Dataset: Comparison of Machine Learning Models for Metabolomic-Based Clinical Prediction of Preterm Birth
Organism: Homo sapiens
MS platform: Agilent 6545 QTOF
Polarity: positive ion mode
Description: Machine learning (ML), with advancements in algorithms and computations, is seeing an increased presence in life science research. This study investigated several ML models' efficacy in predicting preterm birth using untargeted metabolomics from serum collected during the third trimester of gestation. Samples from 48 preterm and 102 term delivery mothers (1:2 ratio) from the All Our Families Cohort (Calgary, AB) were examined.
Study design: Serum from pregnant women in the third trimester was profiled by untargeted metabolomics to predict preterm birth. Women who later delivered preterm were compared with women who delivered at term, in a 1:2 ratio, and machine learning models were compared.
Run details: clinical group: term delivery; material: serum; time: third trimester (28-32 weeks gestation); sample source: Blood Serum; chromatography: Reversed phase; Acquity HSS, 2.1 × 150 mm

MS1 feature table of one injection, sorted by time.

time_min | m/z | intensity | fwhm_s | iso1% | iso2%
0.74 | 128.019 | 6.4e2 | 4 | - | -
0.74 | 73.532 | 2.9e3 | 4 | - | -
0.75 | 82.014 | 1.9e3 | 4 | - | -
0.75 | 126.999 | 8.4e2 | 3 | - | -
0.75 | 151.035 | 2.9e3 | 4 | 19 | 13
0.75 | 157.083 | 1.2e3 | 16 | - | -
0.75 | 74.032 | 7.2e2 | 3 | - | -
0.75 | 66.018 | 5.9e2 | 3 | - | -
0.76 | 130.086 | 2.2e3 | 2 | - | -
0.76 | 133.097 | 7.3e2 | 2 | - | -
0.76 | 146.081 | 5.5e2 | 2 | - | -
0.77 | 309.165 | 1.9e3 | 2 | - | -
0.77 | 116.070 | 5.8e2 | 2 | - | -
0.78 | 310.187 | 6.9e2 | 2 | - | -
0.78 | 220.934 | 9.5e2 | 2 | - | -
0.78 | 156.077 | 9.4e2 | 4 | - | -
0.78 | 272.943 | 8.0e2 | 2 | - | -
0.78 | 204.957 | 6.5e2 | 2 | - | -
0.79 | 189.160 | 1.4e3 | 4 | - | -
0.79 | 288.921 | 1.2e3 | 3 | - | -
0.79 | 424.895 | 5.4e2 | 2 | - | -
0.79 | 169.094 | 1.0e3 | 4 | - | -
0.80 | 170.093 | 8.0e2 | 4 | - | -
0.80 | 287.070 | 6.3e2 | 3 | - | -
0.80 | 608.874 | 5.4e2 | 3 | - | -
0.81 | 212.040 | 5.9e2 | 4 | - | -
0.81 | 177.061 | 5.8e2 | 3 | - | -
0.81 | 259.064 | 5.6e2 | 3 | - | -
0.82 | 327.051 | 1.6e3 | 3 | - | -
0.82 | 736.855 | 8.7e2 | 2 | - | -
0.82 | 600.881 | 6.7e2 | 2 | - | -
0.82 | 940.816 | 5.8e2 | 2 | - | -
0.82 | 161.128 | 5.7e2 | 5 | - | -
0.82 | 200.040 | 5.4e2 | 4 | - | -
0.82 | 353.129 | 5.4e2 | 3 | - | -
0.82 | 106.951 | 5.2e2 | 2 | - | -
0.82 | 906.823 | 3.6e3 | 2 | - | -
0.82 | 974.810 | 2.2e3 | 2 | - | -
0.82 | 668.868 | 1.2e3 | 2 | - | -
0.82 | 446.886 | 1.1e3 | 3 | - | -
0.82 | 872.829 | 8.1e2 | 2 | - | -
0.82 | 804.841 | 8.1e2 | 2 | - | -
0.82 | 310.912 | 7.2e2 | 2 | - | -
0.82 | 514.873 | 5.4e2 | 2 | - | -
0.83 | 448.179 | 1.5e3 | 1 | - | -
0.83 | 378.900 | 9.1e2 | 3 | - | -
0.83 | 454.202 | 1.4e3 | 2 | - | -
0.83 | 620.028 | 6.1e2 | 2 | - | -
0.83 | 298.064 | 5.4e2 | 3 | - | -
0.84 | 221.018 | 3.2e3 | 4 | - | -
0.84 | 484.053 | 2.6e3 | 3 | - | -
0.84 | 488.871 | 2.3e3 | 2 | - | -
0.84 | 624.846 | 1.8e3 | 1 | - | -
0.84 | 692.832 | 1.7e3 | 1 | - | -
0.84 | 420.884 | 3.5e3 | 2 | - | -
0.84 | 352.896 | 3.2e3 | 1 | - | -
0.84 | 553.167 | 9.8e2 | 1 | - | -
0.84 | 354.893 | 9.2e2 | 1 | - | -
0.84 | 552.040 | 8.5e2 | 2 | - | -
0.84 | 422.881 | 8.4e2 | 1 | - | -
0.84 | 232.896 | 8.3e2 | 3 | - | -
0.84 | 546.829 | 7.8e2 | 1 | - | -
0.84 | 673.167 | 5.0e2 | 2 | - | -
0.85 | 410.855 | 1.2e3 | 2 | - | -
0.85 | 284.909 | 1.2e3 | 2 | - | -
0.85 | 342.868 | 1.0e3 | 2 | - | -
0.85 | 412.852 | 8.6e2 | 2 | - | -
0.85 | 478.842 | 7.0e2 | 1 | - | -
0.85 | 274.881 | 7.4e2 | 2 | - | -
0.85 | 402.823 | 5.1e2 | 2 | - | -
0.86 | 364.053 | 7.7e2 | 3 | - | -
0.86 | 400.826 | 6.7e2 | 2 | - | -
0.86 | 208.890 | 9.5e2 | 3 | - | -
0.88 | 317.157 | 2.0e3 | 2 | - | -
0.88 | 206.894 | 1.6e3 | 3 | - | -
0.88 | 264.852 | 6.0e2 | 2 | - | -
0.89 | 266.849 | 5.7e2 | 2 | - | -
0.89 | 287.244 | 5.5e2 | 2 | - | -
0.90 | 383.115 | 2.5e3 | 8 | 12 | -
0.90 | 151.144 | 7.5e2 | 2 | - | -
0.91 | 256.821 | 2.6e3 | 4 | - | -
0.91 | 193.155 | 2.1e3 | 1 | - | -
0.91 | 254.824 | 1.9e3 | 4 | - | -
0.91 | 219.027 | 1.0e3 | 5 | - | -
0.91 | 430.695 | 9.3e2 | 3 | - | -
0.91 | 432.692 | 8.3e2 | 3 | - | -
0.91 | 374.734 | 8.1e2 | 4 | - | -
0.91 | 189.134 | 6.7e2 | 2 | - | -
0.91 | 156.042 | 6.5e2 | 5 | - | -
0.91 | 370.740 | 5.8e2 | 3 | - | -
0.91 | 490.650 | 5.1e2 | 3 | - | -
0.91 | 94.065 | 2.9e3 | 3 | - | -
0.91 | 177.134 | 1.8e3 | 7 | - | -
0.91 | 314.779 | 1.2e3 | 4 | - | -
0.91 | 372.736 | 1.1e3 | 4 | - | -
0.91 | 173.114 | 8.0e2 | 8 | - | -
0.91 | 312.781 | 7.8e2 | 3 | - | -
0.91 | 316.776 | 7.3e2 | 3 | - | -
0.91 | 200.859 | 5.4e2 | 3 | - | -
0.92 | 196.865 | 1.6e3 | 4 | - | -
0.92 | 60.055 | 1.3e3 | 11 | - | -
0.92 | 96.922 | 6.8e2 | 7 | - | -
0.93 | 198.862 | 1.4e3 | 4 | - | -
0.93 | 82.945 | 1.0e3 | 5 | - | -
0.93 | 154.059 | 7.7e2 | 7 | - | -
0.93 | 320.966 | 7.0e2 | 7 | - | -
0.93 | 376.927 | 6.3e2 | 7 | - | -
0.93 | 494.841 | 5.8e2 | 6 | - | -
0.93 | 80.947 | 3.3e3 | 8 | - | -
0.93 | 160.036 | 7.3e2 | 9 | - | -
0.93 | 182.058 | 7.0e2 | 3 | - | -
0.94 | 219.171 | 2.2e3 | 4 | - | -
0.94 | 258.817 | 1.1e3 | 4 | - | -
0.94 | 378.924 | 6.7e2 | 6 | - | -
0.94 | 110.060 | 8.3e2 | 7 | - | -
0.94 | 396.008 | 8.3e2 | 7 | - | -
0.95 | 261.011 | 1.2e3 | 8 | - | -
0.95 | 143.117 | 9.7e2 | 5 | - | -
0.95 | 191.040 | 9.1e2 | 11 | - | -
0.95 | 100.112 | 7.5e2 | 8 | - | -
0.95 | 162.050 | 6.9e2 | 4 | - | -
0.95 | 332.167 | 5.0e2 | 5 | - | -
0.95 | 134.118 | 1.4e3 | 9 | - | -
0.95 | 365.300 | 1.2e3 | 4 | - | -
0.95 | 318.969 | 1.1e3 | 7 | - | -
0.95 | 136.112 | 7.4e2 | 5 | - | -
0.95 | 116.107 | 6.7e2 | 8 | - | -
0.96 | 102.091 | 2.5e3 | 6 | - | -
0.96 | 340.047 | 1.3e3 | 9 | - | -
0.96 | 208.154 | 1.2e3 | 5 | - | -
0.96 | 218.174 | 1.0e3 | 6 | - | -
0.96 | 215.175 | 7.1e2 | 6 | - | -
0.96 | 270.957 | 5.6e2 | 5 | - | -
0.96 | 276.217 | 3.4e3 | 4 | 15 | -
0.96 | 180.101 | 3.2e3 | 7 | - | -
0.96 | 302.129 | 1.4e3 | 7 | - | -
0.96 | 176.128 | 9.0e2 | 8 | - | -
0.96 | 98.097 | 6.1e2 | 9 | - | -
0.96 | 306.152 | 5.1e2 | 7 | - | -
0.97 | 241.155 | 1.5e3 | 7 | 25 | -
0.97 | 204.056 | 1.5e3 | 11 | - | -
0.97 | 123.092 | 1.0e3 | 4 | - | -
0.97 | 169.058 | 9.4e2 | 10 | - | -
0.97 | 398.005 | 5.5e2 | 7 | - | -
0.98 | 173.092 | 3.1e3 | 8 | - | -
0.98 | 178.086 | 7.2e2 | 7 | - | -
0.98 | 217.155 | 5.8e2 | 8 | - | -
0.98 | 190.143 | 5.7e2 | 8 | - | -
0.98 | 234.169 | 5.3e2 | 8 | - | -
0.98 | 216.160 | 5.2e2 | 7 | - | -
0.98 | 102.127 | 2.1e3 | 6 | - | -
0.98 | 172.133 | 1.1e3 | 7 | - | -
0.98 | 150.112 | 1.0e3 | 10 | - | -
0.99 | 156.138 | 1.4e3 | 8 | - | -
0.99 | 231.145 | 5.3e2 | 6 | - | -
1.00 | 138.054 | 2.5e3 | 12 | - | -
1.00 | 186.149 | 5.9e2 | 8 | - | -
1.00 | 174.014 | 6.0e2 | 5 | - | -
1.01 | 146.092 | 8.8e2 | 8 | - | -
1.01 | 128.070 | 7.1e2 | 7 | - | -
1.01 | 225.123 | 6.4e2 | 7 | - | -
1.01 | 129.066 | 5.3e2 | 11 | - | -
1.01 | 147.077 | 2.0e3 | 14 | - | -
1.01 | 188.128 | 1.4e3 | 9 | - | -
1.01 | 263.110 | 1.3e3 | 8 | - | -
1.01 | 120.065 | 1.1e3 | 10 | - | -
1.01 | 208.069 | 9.7e2 | 8 | - | -
1.01 | 291.104 | 8.3e2 | 8 | - | -
1.01 | 269.185 | 6.1e2 | 6 | - | -
1.01 | 204.124 | 5.0e2 | 8 | - | -
1.02 | 199.117 | 3.2e3 | 8 | - | -
1.02 | 245.099 | 3.0e3 | 11 | 14 | -
1.02 | 186.112 | 1.6e3 | 8 | - | -
1.02 | 260.113 | 1.2e3 | 10 | - | -
1.02 | 142.047 | 9.4e2 | 9 | - | -
1.02 | 240.084 | 6.2e2 | 10 | - | -
1.02 | 289.089 | 6.2e2 | 8 | - | -
1.02 | 186.087 | 3.7e3 | 7 | 8 | 17
1.02 | 169.035 | 2.3e3 | 7 | - | -
1.02 | 150.058 | 1.3e3 | 9 | - | -
1.02 | 231.084 | 1.2e3 | 10 | - | -
1.02 | 262.128 | 1.0e3 | 8 | - | -
1.02 | 170.081 | 8.7e2 | 10 | - | -
1.02 | 232.118 | 6.4e2 | 7 | - | -
1.02 | 172.041 | 6.0e2 | 7 | - | -
1.02 | 217.068 | 5.5e2 | 9 | - | -
1.02 | 247.078 | 5.3e2 | 8 | - | -
1.03 | 127.047 | 1.8e3 | 10 | - | -
1.03 | 182.081 | 1.5e3 | 8 | - | -
1.03 | 218.102 | 1.4e3 | 11 | - | -
1.03 | 205.048 | 1.2e3 | 9 | - | -
1.03 | 174.113 | 7.7e2 | 8 | - | -
1.03 | 202.108 | 6.7e2 | 8 | - | -
1.03 | 282.119 | 5.5e2 | 7 | - | -
1.03 | 158.043 | 5.1e2 | 9 | - | -
1.03 | 224.089 | 5.1e2 | 7 | - | -
1.04 | 72.081 | 2.6e3 | 10 | - | -
1.04 | 214.072 | 2.1e3 | 8 | - | -
1.04 | 160.097 | 7.4e2 | 9 | - | -
1.04 | 140.032 | 7.1e2 | 8 | - | -
